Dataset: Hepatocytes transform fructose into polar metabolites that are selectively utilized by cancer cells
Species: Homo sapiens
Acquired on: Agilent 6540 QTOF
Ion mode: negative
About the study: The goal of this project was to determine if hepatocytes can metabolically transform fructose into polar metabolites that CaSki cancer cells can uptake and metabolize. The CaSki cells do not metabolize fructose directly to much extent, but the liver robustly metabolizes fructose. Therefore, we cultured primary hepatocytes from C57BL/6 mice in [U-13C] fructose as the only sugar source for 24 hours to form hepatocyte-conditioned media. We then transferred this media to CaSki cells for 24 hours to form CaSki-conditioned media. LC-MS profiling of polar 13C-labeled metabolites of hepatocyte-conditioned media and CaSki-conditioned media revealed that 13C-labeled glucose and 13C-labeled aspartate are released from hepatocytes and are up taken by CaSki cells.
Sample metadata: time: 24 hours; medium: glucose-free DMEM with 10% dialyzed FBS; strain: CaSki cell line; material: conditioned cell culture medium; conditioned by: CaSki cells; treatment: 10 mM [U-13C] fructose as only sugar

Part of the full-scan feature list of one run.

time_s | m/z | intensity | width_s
338 | 358.922 | 6.9e2 | 6
338 | 238.112 | 6.0e2 | 5
338 | 242.067 | 5.9e2 | 7
339 | 234.934 | 1.4e3 | 25
339 | 690.388 | 8.4e2 | 21
339 | 357.921 | 5.4e2 | 6
340 | 314.729 | 8.1e2 | 24
340 | 300.756 | 7.2e2 | 23
340 | 737.600 | 5.4e2 | 7
341 | 616.458 | 7.2e2 | 7
341 | 244.790 | 5.7e2 | 7
342 | 256.238 | 1.5e3 | 9
342 | 195.042 | 1.2e3 | 13
342 | 176.967 | 7.4e2 | 6
342 | 171.832 | 7.2e2 | 26
342 | 152.053 | 6.8e2 | 7
342 | 394.651 | 5.7e2 | 11
343 | 237.126 | 1.0e3 | 15
343 | 91.024 | 9.2e2 | 32
344 | 135.941 | 1.1e3 | 9
344 | 466.589 | 9.2e2 | 28
344 | 614.454 | 6.9e2 | 17
345 | 318.724 | 8.7e2 | 13
345 | 162.952 | 7.7e2 | 11
346 | 332.155 | 7.2e2 | 5
346 | 121.031 | 5.9e2 | 9
347 | 209.939 | 1.9e3 | 8
347 | 200.958 | 1.3e3 | 19
347 | 157.123 | 6.6e2 | 13
347 | 105.969 | 6.0e2 | 7
348 | 289.052 | 9.5e2 | 16
348 | 175.071 | 9.2e2 | 11
348 | 438.965 | 6.9e2 | 6
349 | 135.946 | 1.3e3 | 8
349 | 244.790 | 8.1e2 | 4
349 | 330.703 | 8.0e2 | 33
349 | 307.112 | 6.5e2 | 8
349 | 365.246 | 6.0e2 | 6
350 | 324.982 | 1.1e3 | 13
350 | 278.944 | 8.3e2 | 6
350 | 336.694 | 7.2e2 | 22
351 | 98.019 | 5.9e2 | 10
351 | 410.631 | 5.8e2 | 16
352 | 197.969 | 9.4e2 | 5
352 | 315.909 | 6.0e2 | 7
352 | 199.075 | 5.4e2 | 6
353 | 202.954 | 6.8e2 | 15
353 | 114.896 | 6.4e2 | 12
353 | 339.204 | 6.1e2 | 13
354 | 123.948 | 7.5e2 | 11
354 | 594.968 | 7.4e2 | 22
354 | 406.634 | 7.4e2 | 7
354 | 482.563 | 6.8e2 | 47
355 | 186.833 | 1.8e3 | 42
355 | 438.964 | 8.4e2 | 9
355 | 259.129 | 7.4e2 | 9
356 | 334.914 | 8.6e2 | 7
356 | 255.943 | 8.5e2 | 17
357 | 332.702 | 1.3e3 | 37
357 | 256.771 | 1.0e3 | 61
357 | 241.000 | 6.3e2 | 6
357 | 616.451 | 5.5e2 | 12
358 | 313.910 | 1.7e3 | 13
358 | 142.976 | 1.5e3 | 25
358 | 258.767 | 1.4e3 | 42
358 | 144.983 | 1.3e3 | 6
358 | 200.955 | 1.3e3 | 14
358 | 334.698 | 1.2e3 | 39
359 | 205.080 | 1.9e3 | 7
359 | 275.080 | 1.8e3 | 10
359 | 87.974 | 1.5e3 | 23
359 | 166.056 | 1.2e3 | 18
359 | 110.985 | 1.1e3 | 7
359 | 106.003 | 1.1e3 | 10
359 | 260.767 | 1.0e3 | 36
359 | 138.864 | 9.4e2 | 47
359 | 195.980 | 7.8e2 | 27
359 | 170.999 | 7.7e2 | 21
359 | 464.587 | 7.3e2 | 9
359 | 117.018 | 7.2e2 | 7
359 | 122.001 | 7.1e2 | 13
359 | 392.658 | 6.9e2 | 22
360 | 169.098 | 1.6e3 | 12
360 | 212.934 | 1.6e3 | 32
360 | 135.942 | 1.5e3 | 13
360 | 276.936 | 1.3e3 | 47
360 | 232.920 | 1.0e3 | 22
360 | 111.013 | 9.8e2 | 9
360 | 490.972 | 9.0e2 | 92
360 | 188.979 | 8.6e2 | 7
360 | 199.962 | 8.1e2 | 29
360 | 258.922 | 7.3e2 | 10
360 | 203.080 | 6.8e2 | 5
360 | 146.881 | 6.5e2 | 16
360 | 558.494 | 5.6e2 | 19
360 | 378.046 | 5.4e2 | 14
361 | 205.078 | 1.8e3 | 31
361 | 95.984 | 1.3e3 | 34
361 | 287.915 | 1.3e3 | 15
361 | 364.895 | 1.0e3 | 13
